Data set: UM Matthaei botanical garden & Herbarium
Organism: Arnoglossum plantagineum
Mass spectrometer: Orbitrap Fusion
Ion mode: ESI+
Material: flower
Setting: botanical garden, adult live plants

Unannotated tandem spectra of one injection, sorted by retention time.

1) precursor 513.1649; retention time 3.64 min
423.1327/999
441.1439/920
513.1630/133
321.1007/109
334.7693/89
334.7297/83
405.1250/64
422.9628/48
219.0178/47
339.1110/45
296.0192/36
303.0904/35
250.2212/35
112.1136/35
280.8268/34
109.8699/34
381.9584/34
149.9252/31

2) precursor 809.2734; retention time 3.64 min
416.1319/999
334.8189/170
334.7798/143
746.2939/134
82.9172/71
248.9011/64
334.8676/59
78.8847/54

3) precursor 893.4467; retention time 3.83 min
231.1380/999
267.1591/963
249.1485/821
213.1275/598
285.1698/280
173.0962/275
191.1068/180
185.1326/157
268.1626/136
205.1225/115
145.1013/108
429.2122/82
250.1521/79
439.1046/63
232.1413/59
203.1432/54
214.1308/54
430.2145/47
189.1275/47
171.1171/35
187.1115/32
286.1734/27
147.1167/27
456.1720/26
483.1289/26
223.1324/24
823.2849/24

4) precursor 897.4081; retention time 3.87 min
451.1940/999
603.0756/762
469.2045/737
746.2885/77
475.9830/65
698.2791/56
487.4133/54
120.9747/53
291.8369/53
276.7008/52
103.0740/49
75.0653/49

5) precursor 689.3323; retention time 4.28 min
379.2051/999
397.2150/426
353.1891/404
149.0744/381
361.1947/314
205.0474/294
213.1271/241
491.2567/239
335.1786/200
509.2704/183
465.2429/111
379.1567/58
321.1625/56
429.1511/53
492.1649/46
473.2504/44
559.2692/41
447.2307/37
275.8377/36
279.0852/36
415.1396/34
645.4373/32
231.1374/31
90.0720/30

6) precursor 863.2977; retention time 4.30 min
315.0499/999
303.0503/325
515.1725/299
533.1810/225
551.1920/206
213.1268/154
770.1740/40
323.3129/40
173.1330/39

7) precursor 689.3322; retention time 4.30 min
205.0470/999
379.2036/284
492.1581/214
429.1481/179
397.2155/178
353.1878/171
361.1935/166
335.1788/142
402.7855/102

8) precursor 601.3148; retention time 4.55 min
439.2597/999
601.3112/953
289.1108/411
435.1680/205
305.0548/176
361.1309/115
334.8469/93
334.8127/79
245.0333/76
375.1519/70
252.1971/70
263.0436/60
307.1217/52
308.1848/50
191.1422/47
500.2903/44
549.9468/42
109.0301/37

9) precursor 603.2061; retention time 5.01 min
603.2051/999
441.1528/189
379.1362/186
365.1206/63
440.1449/63
189.0523/58
395.1302/43
233.0780/22
230.0554/15
185.0429/15
217.0850/15
352.1177/14
181.0021/13
335.1599/13
419.6762/12
184.7849/11
286.2897/11
234.2216/11
64.0001/10
101.9378/10

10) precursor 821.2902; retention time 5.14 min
477.1548/999
495.1653/780
289.1114/356
409.1547/91
331.1220/91
459.1520/76
334.9179/75
425.1099/69
334.8833/69
513.1813/67
85.0290/60
349.1316/56
82.9296/52
451.1642/52
670.4282/51
237.0289/51
399.3176/47
512.1288/47
654.0420/45
759.6334/45
383.1021/43
138.9280/41
339.0522/41
237.7361/37

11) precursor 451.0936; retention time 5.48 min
383.1001/999
407.1321/782
365.0917/723
219.0177/717
259.0969/629
237.0274/575
203.0675/463
334.9242/422
334.8851/390
201.0072/342
281.0704/236
347.0804/210
411.4569/209
97.0656/204
438.9606/193
215.0702/166
119.8727/159

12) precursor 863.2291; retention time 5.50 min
383.1015/999
425.1122/672
407.1008/442
365.0904/426
451.0911/227
261.0278/214
347.0804/179
237.0289/176
281.0693/147
219.0183/144
185.0121/99
158.9970/63
201.0073/62
243.0190/56
203.0231/52
371.0801/46
537.4587/46
170.9966/45
82.1044/45
69.0695/35
84.8714/34

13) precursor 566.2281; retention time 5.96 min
457.2112/999
499.2217/323
439.2000/150
525.2012/85
481.2098/60
480.2256/47
475.2219/23
219.0179/20

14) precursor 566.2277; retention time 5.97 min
457.2111/999
499.2213/337
439.2000/154
525.2028/113
481.2111/72
480.2246/43
475.2185/25
219.0175/24

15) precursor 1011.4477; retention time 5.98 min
457.2108/999
499.2218/742
525.2023/347
481.2127/250
439.1999/165
543.2072/117
334.8862/110
670.4464/107
334.9196/101
923.4629/95
480.2298/94
746.4457/90
537.5935/71
115.0304/70
122.0124/68
962.9145/68
691.0366/64
341.1579/61

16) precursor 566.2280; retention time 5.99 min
457.2114/999
499.2224/341
334.9538/257
439.2017/183
525.2026/119
318.0687/102
82.9327/77
423.1770/71
257.7711/68
488.4655/62
408.2131/62
335.0147/56
335.0349/54
82.0888/53

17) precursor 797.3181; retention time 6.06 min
83.0498/999
227.1030/327
225.0914/253
385.1227/217
243.1019/137
334.9163/108
197.0966/85
145.0614/78
199.0753/71
403.1345/67
325.1430/56
503.1837/52
334.8773/52
177.0331/48
259.0746/47
343.1534/44
189.0320/43
670.4672/43
215.1084/41
162.0221/41
746.3185/40
257.0641/40
282.0930/40
185.0963/39
229.0646/38
439.2198/38
207.0798/37
662.8454/35
293.0856/34
179.0849/33
552.5092/32
396.7257/31
169.1013/31
88.0226/31
95.8881/30
100.0765/29

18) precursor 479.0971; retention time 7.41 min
479.0962/999
402.0578/109
303.0498/106
370.0838/17
293.0464/16
100.0189/15
229.1183/14

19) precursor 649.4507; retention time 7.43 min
223.1304/999
177.0885/824
253.1407/559
207.0992/469
193.1195/319
299.1854/113
649.4478/82
269.1721/77
131.1068/70
334.9547/49
334.9910/46
283.1501/41
369.2255/33
238.8656/29
169.1017/28
346.0692/27
574.6113/27
59.0499/26
505.9954/26
623.3428/23
331.4066/23
82.9153/23
69.0525/22
55.9256/20

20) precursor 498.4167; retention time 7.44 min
171.0140/999
239.1132/377
475.4004/362
391.3062/206
155.0192/168
153.0034/140
223.1180/127
221.1024/70
334.9811/40
194.0303/39
334.9449/33
407.2987/32
262.1310/25
82.9092/24
457.3949/23
137.0087/22
389.2859/21
246.1343/21

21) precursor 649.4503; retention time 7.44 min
223.1304/999
177.0884/860
253.1408/628
207.0991/476
193.1199/341
299.1821/106
269.1724/101
649.4448/41
369.2247/34
283.1508/34
131.1068/28
59.0500/25
383.2445/23
297.1673/20

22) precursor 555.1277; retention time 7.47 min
555.1272/999
313.2738/331
155.0105/297
478.0885/49
239.2370/45
317.0628/38
393.2394/31
98.9845/25
537.2835/24
95.0862/22
81.0706/17
401.2907/16
83.0862/15
109.1015/13
109.0288/11
137.1325/9
97.1019/9
85.1020/7
123.1162/7
298.3472/7
308.9018/7

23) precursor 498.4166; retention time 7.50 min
171.0141/999
239.1131/393
475.4002/346
391.3060/200
155.0192/158
153.0035/142
223.1183/139
221.1017/63
194.0302/46
137.0089/32
407.3004/27
457.3931/24
414.3222/21

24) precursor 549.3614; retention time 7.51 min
177.0884/999
207.0992/931
253.1408/761
223.1302/448
163.0730/343
239.1254/269
283.1520/134
269.1363/130
315.1779/122
209.1146/109
179.1049/87
193.1198/84
369.2242/48
131.1068/42
135.0802/39
255.1566/35
269.1626/26
180.7910/26
285.1666/25
251.1250/25
59.0500/24
496.2391/23
430.7475/21
193.1037/20

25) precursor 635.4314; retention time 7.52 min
177.0885/999
223.1303/842
207.0992/420
253.1406/335
193.1199/287
179.1042/256
163.0731/176
239.1251/144
209.1148/85
369.2250/56
285.1676/55
131.1069/51
255.1570/50
325.1977/47
83.0499/39
161.1327/33
159.1173/31
59.0498/26
147.1161/25
251.1241/25
225.1468/24
569.6152/23
211.8543/23
285.2196/23
102.8889/22
79.0549/22
175.1488/22
93.1014/22
339.2107/21

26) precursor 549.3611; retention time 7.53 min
177.0884/999
207.0990/884
253.1408/700
223.1304/458
163.0728/303
239.1250/207
269.1359/147
283.1516/112
315.1780/105
193.1194/102
209.1151/91
179.1037/73
369.2242/63
131.1067/49
255.1565/33
251.1259/26
285.1660/24
59.0499/22

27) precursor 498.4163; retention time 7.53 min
171.0140/999
239.1130/376
475.4000/329
391.3061/244
155.0191/179
153.0034/168
223.1180/143
221.1029/64
194.0296/43
457.3900/23
137.0085/23
407.3008/23

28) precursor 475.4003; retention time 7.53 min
171.0140/999
475.4030/620
239.1132/466
153.0030/301
391.3054/233
434.3004/214
155.0196/177
223.1181/169
367.0980/84
82.9201/72
104.0731/69
237.1854/66
52.9687/53

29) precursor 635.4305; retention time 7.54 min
177.0885/999
223.1303/894
207.0992/431
253.1410/346
193.1199/344
179.1042/312
163.0728/256
239.1255/216
209.1160/93
131.1070/64
255.1570/63
369.2252/51
59.0499/49
83.0497/48
339.2130/46
325.2006/44
285.1660/43
251.1249/40
161.1323/36
121.1016/34
517.2798/32
119.0862/31
333.2425/29
357.2249/28
93.0701/28
560.0795/27
117.0701/27
385.6537/25
341.2280/25
269.1353/24
201.1640/24
297.1676/24
187.1938/23
456.7496/22
159.1160/21
602.4454/21

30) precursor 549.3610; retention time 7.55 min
177.0884/999
207.0990/975
253.1409/705
223.1302/468
163.0728/348
239.1250/233
269.1358/158
283.1505/127
209.1151/127
315.1776/123
193.1200/110
179.1040/101
131.1067/63
369.2254/57
59.0498/35
325.1983/34
293.1707/31
223.1506/31
251.1246/29
255.1565/26
285.1674/21

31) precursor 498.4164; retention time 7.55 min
171.0141/999
239.1131/337
475.4001/320
391.3058/191
155.0192/180
153.0035/147
223.1180/119
221.1023/61
194.0298/40
407.3008/22
457.3922/22

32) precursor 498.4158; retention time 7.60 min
171.0141/999
239.1131/361
475.4001/303
155.0192/180
391.3058/170
153.0035/160
223.1183/131
221.1027/67
194.0304/42
457.3906/27
407.3005/26
137.0083/21

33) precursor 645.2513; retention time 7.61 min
645.2606/999
585.2349/164
114.5887/78
91.8126/74
85.3326/65
61.3496/63
80.2207/62
55.2939/57
67.8222/56
71.5205/55
53.8494/50

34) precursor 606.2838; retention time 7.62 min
606.2834/999
547.2703/135
459.2178/102
519.2384/82
546.2592/76
574.2569/61
591.2610/23
505.2620/14
531.2368/9
460.2267/7
563.2674/6

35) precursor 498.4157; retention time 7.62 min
171.0141/999
239.1130/357
475.4000/295
391.3059/202
155.0191/183
153.0035/160
223.1182/140
221.1023/63
194.0303/43
137.0086/32
262.1286/23
407.3014/23
457.3899/22
246.1348/20

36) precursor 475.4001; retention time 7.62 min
171.0140/999
475.4030/531
239.1127/412
391.3074/240
434.3005/199
153.0038/172
155.0187/171
223.1182/169
221.1027/85
407.3013/67
175.0074/58
118.0500/53
57.0707/50
89.0602/50
417.7159/38
197.8393/36
92.1303/36
82.9259/34

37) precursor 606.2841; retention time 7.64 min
606.2836/999
547.2706/150
459.2180/108
546.2604/92
519.2383/82
574.2568/63
591.2608/26
505.2615/16
460.2272/9
578.2946/8
531.2378/8
563.2659/5

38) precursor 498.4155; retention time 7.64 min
171.0141/999
239.1131/346
475.4000/307
155.0192/191
391.3059/190
153.0035/189
223.1182/143
221.1024/71
194.0301/42
407.3018/27
137.0087/26
457.3882/22

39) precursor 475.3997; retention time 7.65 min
171.0140/999
475.4035/573
239.1132/461
391.3072/225
155.0192/209
153.0033/184
434.3013/153
223.1185/149
175.0070/76
221.1030/75
407.3077/49
173.0106/43
457.3943/40
243.1066/36
229.0020/32
330.1522/30
394.0041/29
102.9192/26
83.1125/26
82.9192/26

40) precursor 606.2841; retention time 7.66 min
606.2836/999
547.2704/144
546.2599/105
459.2178/102
519.2383/80
574.2564/73
591.2604/25
505.2621/18
460.2271/9
531.2385/8
563.2648/6
578.2913/6
